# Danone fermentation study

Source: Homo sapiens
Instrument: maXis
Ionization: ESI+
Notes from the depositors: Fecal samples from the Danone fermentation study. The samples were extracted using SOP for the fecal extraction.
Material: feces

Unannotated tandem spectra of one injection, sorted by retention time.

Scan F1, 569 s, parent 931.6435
m/z | intensidad %
:--- | :---
429.2850 | 2
447.2909 | 2
505.3324 | 2
563.3688 | 3
563.4012 | 3
589.4332 | 2
621.4219 | 3
679.4559 | 3
737.4930 | 3
853.5795 | 2
880.6206 | 2
928.1544 | 3
928.6639 | 5
929.1707 | 17
929.6013 | 3
929.6693 | 18
930.1212 | 4
931.6454 | 100

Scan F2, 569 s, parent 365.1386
m/z | intensidad %
:--- | :---
86.1009 | 1
88.0753 | 1
89.0612 | 1
109.0680 | 1
141.9553 | 1
158.1602 | 1
167.0327 | 1
243.0992 | 2
244.1013 | 1
271.2896 | 1
298.3162 | 1
320.1094 | 1
365.1349 | 100

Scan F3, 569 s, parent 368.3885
m/z | intensidad %
:--- | :---
88.0737 | 2
100.0732 | 1
110.9522 | 1
161.1300 | 1
172.1680 | 1
179.1438 | 1
197.0571 | 1
215.9783 | 1
237.2163 | 1
279.1174 | 1
313.3267 | 1
344.1811 | 1
366.0050 | 1
366.0694 | 1
366.1376 | 25
366.2341 | 1
366.3146 | 1
368.3882 | 100

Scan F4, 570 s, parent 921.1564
m/z | intensidad %
:--- | :---
81.0311 | 42
99.0801 | 40
115.0744 | 41
117.0906 | 100
157.1244 | 35
175.1322 | 64
233.1739 | 43
244.1670 | 75
273.1866 | 38
302.2074 | 42
302.7087 | 36
505.3367 | 47
563.3759 | 42
737.5068 | 41
789.9899 | 41
795.5440 | 43
917.1199 | 85
917.6279 | 36

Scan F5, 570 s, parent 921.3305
m/z | intensidad %
:--- | :---
99.0993 | 30
115.0961 | 38
117.1127 | 100
157.1515 | 33
175.1647 | 58
186.1589 | 30
215.1854 | 46
233.2204 | 48
244.2120 | 33
273.2391 | 41
302.2642 | 39
331.2889 | 34
360.3181 | 28
621.5319 | 33
737.6425 | 31
916.7950 | 28
917.2982 | 51
917.8056 | 44

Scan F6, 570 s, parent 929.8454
m/z | intensidad %
:--- | :---
87.0610 | 13
117.1134 | 16
157.1526 | 15
389.3251 | 16
447.3811 | 28
487.4099 | 10
505.4319 | 28
563.4778 | 19
621.5296 | 28
622.5338 | 13
679.5884 | 33
737.6422 | 23
795.6923 | 19
853.7420 | 17
926.8700 | 16
927.3698 | 10
928.3351 | 31
929.8489 | 100

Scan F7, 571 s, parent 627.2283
m/z | intensidad %
:--- | :---
81.0450 | 97
99.1006 | 54
117.1118 | 100
175.1672 | 55
186.1577 | 75
215.1849 | 40
247.8789 | 79
248.2132 | 35
267.2278 | 42
302.2668 | 37
306.2688 | 43
380.3153 | 49
389.3369 | 39
429.3617 | 32
447.3745 | 59
505.4313 | 70
621.5386 | 48
625.6037 | 91

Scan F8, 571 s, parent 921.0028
m/z | intensidad %
:--- | :---
99.1178 | 50
101.1338 | 39
117.1350 | 100
175.1989 | 95
186.1954 | 41
215.2278 | 48
233.2613 | 64
244.2590 | 67
273.2884 | 73
302.3216 | 58
331.3533 | 38
447.4662 | 50
563.5935 | 37
679.7187 | 34
795.8486 | 39
916.9705 | 91
917.4687 | 81
917.9791 | 59

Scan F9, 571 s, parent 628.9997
m/z | intensidad %
:--- | :---
81.0611 | 3
99.1176 | 2
117.1338 | 3
186.1957 | 3
244.2534 | 3
247.9257 | 4
267.2760 | 4
273.2857 | 4
305.9858 | 4
389.4002 | 5
438.4513 | 3
447.4622 | 4
505.5237 | 3
563.5927 | 3
621.6635 | 4
625.7334 | 6
626.7340 | 4
628.9990 | 100

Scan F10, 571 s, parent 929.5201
m/z | intensidad %
:--- | :---
81.0621 | 9
99.1171 | 7
117.1345 | 10
175.1981 | 9
389.3962 | 9
447.4596 | 16
505.5228 | 16
563.5919 | 22
621.6529 | 29
622.6592 | 12
679.7131 | 19
680.7219 | 8
737.7798 | 22
795.8436 | 13
911.9711 | 11
927.0426 | 13
927.5463 | 12
929.5219 | 100

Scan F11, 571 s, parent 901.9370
m/z | intensidad %
:--- | :---
81.0612 | 4
87.0768 | 11
117.1350 | 3
157.1837 | 2
175.1988 | 2
203.2050 | 3
258.2618 | 3
287.2947 | 3
621.6530 | 2
737.7839 | 2
878.9292 | 12
879.4363 | 7
879.9297 | 3
897.9949 | 3
898.2990 | 2
899.4611 | 21
899.9624 | 30
901.9396 | 100

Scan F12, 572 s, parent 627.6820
m/z | intensidad %
:--- | :---
81.0614 | 24
117.1345 | 45
175.2013 | 24
186.1954 | 31
215.2268 | 64
244.2598 | 35
247.9241 | 49
267.2767 | 41
305.9890 | 28
317.2987 | 28
389.4044 | 39
447.4594 | 60
505.5177 | 30
563.5933 | 34
619.6334 | 25
621.6545 | 41
625.7353 | 100
627.6909 | 45

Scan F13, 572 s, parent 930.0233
m/z | intensidad %
:--- | :---
99.1173 | 7
117.1350 | 11
175.1987 | 10
389.3975 | 10
447.4595 | 9
505.5246 | 13
563.5931 | 13
621.6572 | 15
622.6663 | 8
679.7214 | 17
737.7770 | 19
795.8428 | 13
853.9096 | 10
911.9764 | 7
927.0394 | 8
927.5429 | 8
928.5121 | 13
930.0247 | 100

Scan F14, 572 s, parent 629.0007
m/z | intensidad %
:--- | :---
81.0606 | 3
99.1177 | 3
117.1344 | 4
215.2298 | 5
247.9264 | 3
267.2766 | 3
317.2914 | 4
344.6970 | 2
371.3823 | 3
380.3881 | 3
438.4524 | 4
447.4728 | 3
505.5327 | 4
563.5858 | 3
621.6498 | 4
622.6562 | 3
625.7369 | 5
628.9999 | 100

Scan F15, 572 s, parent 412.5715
m/z | intensidad %
:--- | :---
81.0999 | 69
91.0906 | 30
100.1128 | 26
109.1411 | 23
123.1646 | 22
125.1424 | 27
128.1582 | 37
133.1407 | 26
143.1886 | 34
149.1887 | 36
151.1656 | 33
175.2188 | 24
321.1815 | 24
338.2899 | 31
369.3703 | 49
391.8750 | 30
404.2719 | 26
410.5062 | 100

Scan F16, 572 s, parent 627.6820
m/z | intensidad %
:--- | :---
87.0758 | 36
99.1174 | 44
117.1346 | 46
175.1976 | 42
186.1942 | 40
215.2263 | 42
244.2591 | 41
247.9258 | 33
267.2780 | 65
302.3236 | 37
317.2921 | 31
389.3984 | 48
447.4635 | 68
496.5217 | 35
505.5281 | 64
563.5873 | 48
621.6498 | 59
625.7362 | 100

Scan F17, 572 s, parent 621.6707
m/z | intensidad %
:--- | :---
81.0617 | 72
117.1352 | 100
157.1818 | 49
186.1938 | 67
244.2585 | 49
247.9253 | 43
267.2785 | 62
325.3438 | 45
389.3971 | 66
409.4200 | 47
438.4507 | 41
438.9565 | 46
447.4639 | 84
505.5266 | 84
619.3162 | 91
619.5986 | 96
619.6463 | 65
619.7443 | 43

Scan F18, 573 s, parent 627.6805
m/z | intensidad %
:--- | :---
81.0623 | 56
117.1363 | 78
175.1977 | 85
186.1921 | 53
215.2254 | 42
244.2589 | 57
247.9288 | 59
267.2789 | 89
273.2928 | 47
286.9690 | 54
305.9906 | 42
317.2923 | 50
389.4012 | 43
447.4636 | 55
505.5266 | 58
563.5878 | 67
621.6550 | 64
625.7396 | 100

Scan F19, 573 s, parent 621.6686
m/z | intensidad %
:--- | :---
81.0617 | 50
117.1349 | 86
175.2001 | 53
186.1939 | 49
244.2574 | 49
247.9205 | 63
267.2778 | 87
273.2878 | 44
302.3228 | 46
380.3908 | 52
409.4218 | 65
438.4523 | 59
447.4649 | 68
496.5199 | 48
505.5245 | 55
619.3087 | 51
619.6018 | 100
619.6737 | 48

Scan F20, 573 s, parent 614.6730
m/z | intensidad %
:--- | :---
81.0612 | 22
87.0767 | 64
108.1276 | 51
115.1196 | 37
117.1363 | 100
137.1564 | 25
157.1816 | 37
166.1904 | 38
175.2001 | 57
195.2210 | 23
195.8788 | 25
196.2150 | 26
215.2370 | 23
233.2614 | 41
273.2900 | 26
447.4617 | 50
611.6231 | 35
611.7101 | 28

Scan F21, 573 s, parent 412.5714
m/z | intensidad %
:--- | :---
83.1164 | 63
84.1206 | 61
97.1026 | 63
109.1394 | 68
111.0181 | 61
131.1300 | 61
153.0387 | 59
161.1861 | 93
189.1961 | 73
192.0799 | 66
197.2052 | 59
207.2122 | 59
299.2734 | 63
343.4047 | 78
393.3188 | 71
396.6603 | 66
402.8954 | 88
410.4991 | 100

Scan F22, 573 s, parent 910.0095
m/z | intensidad %
:--- | :---
87.0765 | 25
99.1171 | 40
101.1345 | 41
108.1257 | 29
115.1184 | 49
117.1350 | 100
137.1591 | 20
157.1801 | 40
159.1985 | 24
175.2007 | 86
204.2320 | 25
229.2272 | 22
233.2628 | 95
262.2941 | 43
262.8018 | 28
320.3550 | 30
349.3894 | 27
907.9824 | 21

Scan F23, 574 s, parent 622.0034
m/z | intensidad %
:--- | :---
81.0616 | 60
117.1351 | 100
175.1990 | 79
186.1957 | 51
233.2618 | 46
244.2600 | 54
247.9237 | 81
267.2787 | 61
273.2910 | 46
302.3231 | 52
380.3890 | 50
389.3989 | 61
409.4236 | 53
438.4554 | 53
447.4615 | 56
505.5276 | 54
619.6035 | 66
619.6612 | 47

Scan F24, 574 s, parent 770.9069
m/z | intensidad %
:--- | :---
87.0759 | 10
99.1195 | 7
107.1283 | 7
117.1371 | 10
175.1981 | 10
233.2630 | 9
560.7593 | 9
572.7596 | 36
573.7546 | 15
574.7723 | 11
590.7762 | 79
591.7744 | 31
592.7836 | 8
752.8898 | 100
753.8930 | 56
754.8955 | 18
767.8325 | 10
768.8881 | 8

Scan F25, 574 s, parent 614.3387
m/z | intensidad %
:--- | :---
81.0617 | 71
87.0767 | 38
99.1175 | 52
101.1367 | 27
108.1266 | 100
117.1347 | 81
137.1585 | 76
157.1645 | 28
166.1936 | 41
175.2006 | 49
186.1932 | 24
195.8818 | 35
215.2299 | 56
233.2642 | 45
329.3317 | 21
447.4600 | 50
563.5875 | 28
611.6251 | 30

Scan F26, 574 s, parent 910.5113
m/z | intensidad %
:--- | :---
87.0769 | 39
99.1170 | 56
101.1351 | 47
108.1268 | 17
115.1191 | 33
117.1356 | 91
137.1577 | 19
157.1816 | 39
159.1988 | 25
175.1987 | 93
204.2349 | 20
233.2627 | 100
262.2944 | 46
262.7935 | 16
291.3274 | 39
320.3579 | 16
407.4560 | 20
541.6028 | 16

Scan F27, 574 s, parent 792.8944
m/z | intensidad %
:--- | :---
87.0750 | 4
117.1355 | 1
157.1832 | 2
175.2008 | 1
185.1846 | 1
206.2213 | 1
233.2431 | 1
235.2359 | 1
327.3434 | 1
482.4973 | 3
630.7887 | 1
748.7781 | 1
788.8474 | 1
789.8577 | 2
790.7231 | 2
790.8060 | 2
790.8549 | 2
792.8976 | 100

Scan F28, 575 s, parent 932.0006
m/z | intensidad %
:--- | :---
99.1168 | 1
117.1353 | 1
175.2006 | 1
389.3996 | 1
447.4625 | 2
505.5288 | 3
563.5895 | 3
621.6558 | 2
679.7214 | 2
680.7265 | 1
737.7822 | 3
738.7900 | 1
795.8450 | 2
853.9077 | 1
911.9784 | 1
929.5208 | 17
930.0236 | 18
931.9999 | 100

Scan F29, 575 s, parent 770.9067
m/z | intensidad %
:--- | :---
87.0781 | 10
157.1664 | 4
175.1952 | 5
263.3276 | 5
560.7527 | 4
561.7597 | 6
572.7598 | 25
573.7599 | 13
590.7756 | 61
591.7802 | 32
608.7977 | 4
752.7925 | 8
752.8909 | 100
753.7947 | 4
753.8953 | 54
754.8947 | 11
767.8505 | 9
770.9061 | 5

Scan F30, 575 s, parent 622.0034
m/z | intensidad %
:--- | :---
81.0614 | 64
99.1179 | 50
117.1349 | 100
175.2012 | 70
186.1930 | 62
215.2265 | 61
233.2618 | 46
247.9260 | 100
302.3230 | 49
380.3894 | 54
389.4001 | 58
409.4226 | 57
438.4557 | 52
447.4642 | 74
467.4827 | 64
505.5254 | 80
619.6088 | 51
619.6747 | 57

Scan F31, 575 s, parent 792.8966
m/z | intensidad %
:--- | :---
117.1341 | 2
255.2526 | 2
321.3240 | 1
365.2706 | 1
511.4877 | 1
532.4845 | 1
705.7241 | 1
737.7811 | 1
747.7722 | 1
774.9095 | 1
788.8298 | 2
788.9221 | 1
789.3496 | 1
789.8470 | 3
789.9529 | 1
790.8525 | 2
790.9047 | 2
792.8987 | 100

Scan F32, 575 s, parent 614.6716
m/z | intensidad %
:--- | :---
81.0611 | 34
87.0769 | 32
99.1167 | 42
101.1335 | 47
108.1264 | 100
117.1345 | 54
137.1587 | 61
157.1685 | 28
166.1915 | 36
175.1981 | 58
195.8778 | 32
215.2303 | 50
233.2640 | 43
331.3351 | 24
389.3969 | 33
447.4662 | 44
505.5231 | 34
563.5861 | 19

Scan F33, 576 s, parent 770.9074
m/z | intensidad %
:--- | :---
87.0743 | 6
117.1379 | 3
175.1974 | 7
258.2628 | 5
560.7510 | 8
572.7561 | 23
573.7633 | 10
574.7745 | 4
590.7748 | 66
591.7808 | 23
592.7797 | 4
608.7908 | 5
609.7996 | 3
752.8891 | 100
753.8930 | 47
754.8983 | 12
767.8700 | 5
768.8974 | 4

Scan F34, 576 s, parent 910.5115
m/z | intensidad %
:--- | :---
87.0762 | 44
99.1168 | 34
101.1340 | 31
108.1272 | 29
115.1177 | 32
117.1345 | 100
137.1571 | 15
157.1798 | 30
159.1968 | 20
175.1985 | 91
204.2324 | 40
233.2642 | 86
233.7645 | 13
262.2956 | 38
291.3273 | 42
291.8279 | 12
349.3908 | 16
407.4560 | 13

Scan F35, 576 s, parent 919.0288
m/z | intensidad %
:--- | :---
101.1339 | 42
117.1348 | 100
175.1994 | 69
186.1944 | 53
215.2263 | 51
233.2640 | 54
244.2581 | 60
273.2901 | 66
302.3231 | 59
447.4620 | 54
505.5250 | 47
563.5896 | 59
621.6548 | 48
679.7194 | 57
737.7823 | 72
795.8448 | 47
916.9714 | 57
917.4749 | 69

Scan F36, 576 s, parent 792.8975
m/z | intensidad %
:--- | :---
99.1175 | 4
101.1123 | 3
117.1329 | 6
166.1615 | 2
255.2554 | 2
273.3047 | 4
367.3128 | 2
482.4817 | 3
493.5371 | 2
747.7595 | 3
748.7889 | 3
788.8095 | 2
788.8970 | 4
789.7343 | 2
789.7786 | 2
789.8829 | 6
790.8376 | 4
792.8970 | 100

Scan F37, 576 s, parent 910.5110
m/z | intensidad %
:--- | :---
87.0761 | 28
99.1181 | 36
101.1333 | 29
108.1262 | 25
115.1192 | 32
117.1342 | 84
157.1815 | 31
159.1964 | 24
175.1991 | 100
195.2249 | 16
204.2313 | 51
215.2447 | 18
233.2636 | 92
262.2946 | 41
291.3247 | 53
291.8284 | 15
320.3590 | 23
349.3919 | 23

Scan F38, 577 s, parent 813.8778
m/z | intensidad %
:--- | :---
206.2184 | 4
235.2478 | 3
433.4015 | 3
435.4174 | 11
447.3873 | 13
448.3975 | 5
461.4116 | 10
507.4680 | 17
508.4746 | 3
519.4312 | 4
534.4648 | 28
535.4739 | 100
536.4747 | 31
537.4827 | 7
809.9067 | 3
811.8635 | 4
811.9377 | 8
813.8787 | 93

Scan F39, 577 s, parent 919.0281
m/z | intensidad %
:--- | :---
117.1343 | 100
175.1990 | 63
215.2271 | 54
233.2624 | 70
244.2586 | 58
273.2909 | 58
302.3244 | 66
331.3523 | 54
389.4021 | 45
447.4648 | 54
505.5282 | 54
563.5904 | 45
621.6522 | 51
679.7195 | 51
737.7835 | 57
795.8478 | 55
916.9725 | 59
917.4752 | 67

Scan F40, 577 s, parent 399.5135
m/z | intensidad %
:--- | :---
79.0807 | 51
83.0733 | 51
95.1159 | 38
97.1033 | 91
111.1421 | 53
145.1589 | 44
149.1889 | 86
161.2009 | 44
163.1368 | 71
164.1451 | 58
177.1955 | 98
190.9642 | 42
198.1945 | 44
199.2216 | 38
207.0915 | 67
227.2059 | 40
397.3671 | 51
397.4421 | 100

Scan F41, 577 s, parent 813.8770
m/z | intensidad %
:--- | :---
87.0759 | 3
101.1067 | 3
117.1374 | 3
206.2141 | 4
433.4005 | 3
435.4174 | 4
447.3866 | 4
461.4092 | 5
507.4663 | 5
534.4692 | 15
535.4753 | 74
536.4767 | 23
537.4904 | 4
810.8813 | 3
811.8819 | 5
811.9325 | 6
812.3688 | 3
813.8785 | 100

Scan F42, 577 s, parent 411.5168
m/z | intensidad %
:--- | :---
85.0635 | 32
95.1207 | 89
101.1093 | 37
123.1232 | 37
135.1661 | 58
161.1303 | 41
161.1555 | 100
163.2097 | 62
176.1861 | 34
185.2128 | 42
191.2032 | 37
191.2455 | 35
211.1330 | 45
211.2596 | 44
342.0005 | 38
369.3625 | 38
375.4002 | 39
393.3377 | 45

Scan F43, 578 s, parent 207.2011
m/z | intensidad %
:--- | :---
83.0919 | 12
84.0761 | 3
85.0823 | 2
124.1331 | 28
125.1178 | 2
125.1398 | 2
148.1411 | 17
149.0878 | 2
149.1475 | 6
165.0922 | 2
165.1752 | 70
166.1613 | 24
167.1713 | 1
185.1335 | 2
190.1661 | 2
207.2021 | 100

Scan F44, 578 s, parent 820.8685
m/z | intensidad %
:--- | :---
157.1817 | 24
233.2632 | 10
264.2797 | 8
537.4728 | 7
764.4796 | 10
764.8094 | 17
765.1482 | 7
765.4921 | 7
797.8608 | 16
798.3595 | 9
816.8872 | 10
816.9391 | 8
817.8098 | 7
817.8778 | 7
817.9357 | 7
818.3911 | 54
818.8920 | 22
820.8644 | 100

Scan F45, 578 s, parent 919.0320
m/z | intensidad %
:--- | :---
87.0769 | 44
101.1332 | 45
117.1346 | 100
175.1994 | 75
215.2285 | 45
244.2587 | 64
273.2895 | 65
302.3221 | 66
389.4018 | 50
447.4627 | 56
505.5285 | 46
563.5923 | 43
621.6564 | 49
679.7191 | 60
737.7811 | 52
795.8450 | 54
916.9723 | 48
917.4701 | 50

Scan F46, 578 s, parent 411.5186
m/z | intensidad %
:--- | :---
81.1008 | 66
93.1043 | 95
95.1203 | 49
97.1259 | 30
128.1114 | 36
133.1533 | 60
135.1660 | 46
143.1419 | 41
149.1930 | 65
161.1599 | 69
163.2107 | 100
171.1787 | 35
175.1813 | 69
175.2109 | 31
189.1940 | 32
201.2378 | 44
300.3618 | 33
302.2754 | 71

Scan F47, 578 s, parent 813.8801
m/z | intensidad %
:--- | :---
99.1179 | 4
101.1099 | 5
433.3689 | 4
433.4058 | 4
434.4059 | 6
435.4210 | 9
447.3852 | 12
461.4093 | 11
462.4089 | 4
506.4258 | 4
507.4646 | 9
534.4645 | 31
535.4739 | 92
536.4758 | 29
810.8806 | 4
811.9461 | 5
812.3600 | 5
813.8808 | 100

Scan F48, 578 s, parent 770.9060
m/z | intensidad %
:--- | :---
87.0791 | 8
101.1338 | 7
117.1335 | 8
133.1528 | 6
560.7546 | 13
572.7563 | 49
573.7650 | 14
574.7648 | 13
590.7745 | 84
591.7806 | 35
608.7926 | 10
752.8926 | 100
753.8937 | 66
754.8911 | 7
767.8366 | 7
767.8768 | 6
767.9142 | 8
768.8857 | 8

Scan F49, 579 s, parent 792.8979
m/z | intensidad %
:--- | :---
101.1114 | 1
233.2606 | 2
365.2783 | 1
376.4617 | 2
409.4279 | 1
477.0172 | 1
477.4777 | 1
483.4841 | 1
625.7140 | 1
626.7303 | 3
747.7605 | 2
748.7834 | 1
769.3119 | 1
788.8400 | 2
789.8008 | 1
789.8846 | 3
790.8448 | 2
792.8992 | 100

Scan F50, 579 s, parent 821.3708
m/z | intensidad %
:--- | :---
99.1188 | 12
101.1118 | 10
101.1360 | 7
117.1343 | 13
157.1824 | 28
206.2152 | 12
233.2621 | 7
651.7511 | 12
764.8173 | 13
765.1555 | 10
797.8570 | 18
798.8582 | 8
817.3641 | 8
817.8937 | 14
818.3861 | 25
818.8863 | 28
819.3878 | 30
821.3699 | 100

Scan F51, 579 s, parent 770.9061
m/z | intensidad %
:--- | :---
87.0769 | 6
117.1356 | 4
175.1991 | 3
560.7557 | 8
572.7594 | 27
573.7635 | 13
574.7701 | 6
590.7754 | 63
591.7819 | 28
592.7750 | 8
608.7867 | 6
752.8891 | 100
753.8927 | 47
754.8962 | 13
755.9010 | 4
767.8345 | 6
768.8827 | 4
770.8983 | 3

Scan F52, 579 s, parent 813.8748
m/z | intensidad %
:--- | :---
157.1838 | 5
433.3700 | 4
434.4113 | 8
435.4235 | 4
447.3875 | 10
461.4091 | 12
462.4192 | 6
507.4683 | 7
508.4695 | 4
534.4633 | 18
535.4733 | 94
536.4769 | 32
537.4807 | 6
810.8958 | 4
811.8951 | 4
811.9612 | 3
812.3591 | 7
813.8752 | 100

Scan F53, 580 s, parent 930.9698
m/z | intensidad %
:--- | :---
87.0767 | 15
99.1182 | 8
117.1353 | 13
389.3994 | 8
447.4656 | 7
505.5225 | 7
563.5863 | 13
621.6504 | 13
679.7151 | 13
680.7191 | 6
737.7793 | 16
795.8485 | 12
853.9128 | 9
907.9550 | 6
908.4637 | 8
928.4974 | 22
929.0016 | 20
930.9748 | 100

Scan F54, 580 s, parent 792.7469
m/z | intensidad %
:--- | :---
117.1090 | 2
233.2241 | 1
287.2408 | 1
311.3549 | 1
345.2393 | 1
482.3923 | 2
495.4284 | 1
623.5834 | 1
625.6066 | 1
628.7088 | 1
630.7172 | 1
747.6317 | 3
788.6780 | 1
789.2338 | 1
789.7059 | 2
790.2213 | 1
790.7593 | 1
792.7477 | 100

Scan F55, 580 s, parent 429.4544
m/z | intensidad %
:--- | :---
109.1222 | 6
163.1425 | 11
164.1134 | 9
165.1217 | 73
166.1279 | 10
176.1125 | 5
177.1237 | 10
177.1684 | 5
187.1479 | 9
191.1431 | 5
205.1628 | 21
217.2032 | 7
217.2441 | 6
317.3059 | 7
411.4370 | 5
427.3468 | 12
427.3835 | 30
429.4557 | 100

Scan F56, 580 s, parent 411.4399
m/z | intensidad %
:--- | :---
81.0854 | 7
83.1010 | 13
97.0855 | 3
97.1191 | 3
109.0847 | 3
117.9792 | 3
121.1243 | 3
135.1414 | 8
149.1228 | 3
154.9607 | 4
161.1262 | 8
190.1651 | 4
244.1160 | 4
271.2890 | 3
275.3224 | 5
322.3576 | 4
358.8048 | 4
411.4402 | 100

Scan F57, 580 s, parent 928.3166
m/z | intensidad %
:--- | :---
87.0603 | 53
117.1137 | 17
175.1646 | 25
203.1674 | 14
389.3270 | 17
447.3815 | 19
505.4323 | 28
563.4808 | 23
621.5389 | 23
679.5891 | 36
737.6463 | 29
795.6900 | 21
907.7906 | 37
908.2878 | 23
908.7960 | 21
911.8150 | 19
926.3340 | 15
928.3205 | 100

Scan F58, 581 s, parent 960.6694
m/z | intensidad %
:--- | :---
175.1318 | 3
233.1767 | 2
331.2165 | 2
389.2511 | 2
563.3620 | 2
619.3994 | 2
621.4197 | 2
679.4666 | 5
792.5970 | 8
793.5982 | 7
795.5361 | 3
931.6347 | 2
957.1837 | 5
957.6794 | 5
957.9956 | 2
958.1870 | 16
958.6930 | 15
960.6670 | 100

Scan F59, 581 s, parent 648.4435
m/z | intensidad %
:--- | :---
117.0908 | 14
175.1334 | 6
186.1217 | 5
286.8622 | 5
337.1046 | 97
338.1072 | 19
389.2529 | 4
409.2699 | 5
445.2760 | 8
447.2981 | 6
503.3223 | 4
621.4172 | 5
640.1175 | 6
645.4438 | 5
645.5070 | 6
646.4218 | 5
646.4653 | 5
648.4440 | 100

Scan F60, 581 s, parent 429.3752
m/z | intensidad %
:--- | :---
123.0408 | 7
124.0404 | 6
133.0710 | 6
137.0970 | 8
149.0981 | 8
163.1099 | 36
164.0806 | 9
165.0910 | 97
175.1127 | 8
177.0890 | 9
205.1231 | 15
289.2143 | 6
303.2293 | 6
411.3553 | 11
415.2547 | 6
427.2265 | 8
427.3038 | 93
429.3756 | 100

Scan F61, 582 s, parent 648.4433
m/z | intensidad %
:--- | :---
81.0297 | 4
99.0795 | 4
115.0751 | 5
117.0906 | 6
175.1327 | 4
186.1248 | 3
244.1614 | 4
247.8351 | 5
267.1766 | 5
337.1052 | 77
338.1121 | 13
438.2873 | 4
447.2883 | 4
467.3120 | 4
505.3366 | 4
621.4218 | 4
646.4221 | 4
648.4410 | 100

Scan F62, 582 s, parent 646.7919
m/z | intensidad %
:--- | :---
81.0316 | 16
115.0746 | 17
117.0906 | 26
186.1273 | 20
233.1760 | 12
247.8314 | 34
248.1654 | 17
267.1762 | 11
273.1859 | 14
305.8743 | 30
325.2162 | 11
337.1043 | 100
387.2351 | 15
389.2524 | 13
447.2947 | 12
467.3053 | 13
643.4951 | 13
644.4842 | 12

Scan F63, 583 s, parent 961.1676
m/z | intensidad %
:--- | :---
87.0431 | 2
99.0791 | 2
117.0894 | 2
175.1319 | 2
505.3430 | 2
563.3776 | 2
679.4603 | 2
737.5054 | 3
795.5479 | 2
911.6283 | 1
957.1853 | 2
957.6850 | 4
958.1899 | 14
958.6899 | 15
959.1909 | 10
959.5620 | 2
959.6576 | 23
961.1694 | 100

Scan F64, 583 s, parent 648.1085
m/z | intensidad %
:--- | :---
99.0800 | 4
117.0906 | 6
157.1247 | 3
175.1322 | 4
186.1228 | 3
215.1414 | 3
248.1647 | 3
337.1046 | 46
338.1089 | 8
371.2434 | 3
380.2512 | 3
447.2921 | 4
505.3328 | 5
563.3776 | 3
621.4187 | 3
645.4361 | 3
646.4377 | 3
648.1074 | 100

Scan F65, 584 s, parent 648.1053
m/z | intensidad %
:--- | :---
81.0310 | 5
99.0796 | 4
117.0903 | 5
175.1318 | 3
186.1237 | 4
244.1650 | 3
247.8316 | 3
273.1848 | 3
325.2151 | 3
337.1046 | 24
447.2866 | 3
505.3302 | 4
563.3813 | 3
608.4138 | 3
621.4147 | 5
645.5019 | 3
646.4532 | 4
648.1077 | 100

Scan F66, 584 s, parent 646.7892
m/z | intensidad %
:--- | :---
81.0300 | 24
117.0904 | 26
186.1241 | 41
215.1472 | 25
233.1717 | 21
267.1778 | 31
273.1874 | 20
305.8716 | 18
325.2180 | 21
331.2250 | 24
337.1039 | 100
389.2452 | 23
409.2671 | 20
447.2925 | 33
505.3362 | 20
563.3803 | 22
619.4073 | 18
621.4157 | 32

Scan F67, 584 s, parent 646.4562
m/z | intensidad %
:--- | :---
81.0313 | 41
117.0906 | 57
175.1312 | 35
186.1241 | 63
215.1456 | 46
233.1747 | 39
244.1680 | 39
247.8295 | 51
248.1626 | 36
267.1790 | 55
273.1866 | 37
305.8731 | 38
337.1052 | 100
447.2936 | 43
467.3128 | 32
505.3323 | 43
621.4164 | 37
646.4514 | 49

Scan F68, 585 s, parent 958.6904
m/z | intensidad %
:--- | :---
99.0815 | 13
117.0905 | 14
175.1324 | 15
447.2940 | 13
505.3374 | 20
563.3799 | 17
621.4177 | 33
679.4603 | 27
680.4656 | 15
737.5045 | 31
738.5141 | 11
795.5471 | 25
853.5825 | 18
854.5869 | 15
911.6204 | 17
956.2116 | 13
957.1799 | 17
958.6921 | 100

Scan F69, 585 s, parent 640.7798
m/z | intensidad %
:--- | :---
81.0310 | 34
117.0921 | 71
175.1313 | 35
186.1251 | 35
247.8326 | 36
267.1757 | 64
325.1979 | 42
380.2452 | 36
389.2499 | 39
409.2682 | 49
409.7697 | 37
438.2910 | 56
447.2939 | 43
505.3401 | 37
621.4278 | 35
638.0892 | 52
638.4265 | 100
638.7590 | 55

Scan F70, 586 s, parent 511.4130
m/z | intensidad %
:--- | :---
142.9386 | 23
144.0826 | 6
150.1048 | 3
152.0788 | 4
227.1422 | 14
228.1252 | 7
244.2158 | 4
254.2487 | 20
271.2770 | 5
282.2817 | 21
465.3760 | 5
470.3440 | 3
508.2247 | 3
508.5792 | 4
508.8094 | 4
509.5044 | 8
509.5901 | 10
511.4092 | 100

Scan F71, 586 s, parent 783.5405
m/z | intensidad %
:--- | :---
87.0424 | 13
117.0926 | 5
233.1774 | 6
255.1588 | 6
325.2204 | 6
438.2970 | 5
447.2891 | 7
503.3173 | 6
505.3273 | 7
554.3793 | 5
621.4265 | 7
679.4583 | 8
737.5000 | 7
781.1975 | 5
781.5367 | 8
781.6088 | 9
781.8811 | 20
783.5331 | 100

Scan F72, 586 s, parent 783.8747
m/z | intensidad %
:--- | :---
87.0433 | 12
117.0894 | 7
175.1324 | 7
305.8757 | 6
325.2202 | 5
389.2492 | 4
409.2684 | 5
554.3770 | 6
679.4549 | 6
737.5015 | 7
780.5202 | 7
780.5717 | 5
781.1964 | 5
781.5332 | 11
781.6395 | 4
781.8727 | 16
782.2222 | 16
783.8759 | 100

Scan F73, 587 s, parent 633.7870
m/z | intensidad %
:--- | :---
81.0298 | 34
87.0431 | 41
99.0786 | 43
108.0860 | 56
115.0768 | 26
117.0906 | 72
157.1215 | 32
175.1327 | 47
186.1271 | 36
215.1463 | 44
233.1761 | 46
244.1652 | 26
319.1885 | 100
447.2921 | 33
563.3768 | 31
621.4118 | 29
631.4041 | 38
631.4932 | 66

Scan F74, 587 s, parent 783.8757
m/z | intensidad %
:--- | :---
87.0426 | 7
117.0919 | 8
175.1325 | 4
438.2927 | 4
467.3054 | 4
496.3357 | 5
525.3531 | 6
563.3768 | 4
621.4166 | 4
679.4688 | 5
737.5173 | 3
780.5167 | 3
781.2105 | 7
781.5471 | 9
781.6129 | 4
781.8860 | 15
782.2191 | 21
783.8745 | 100
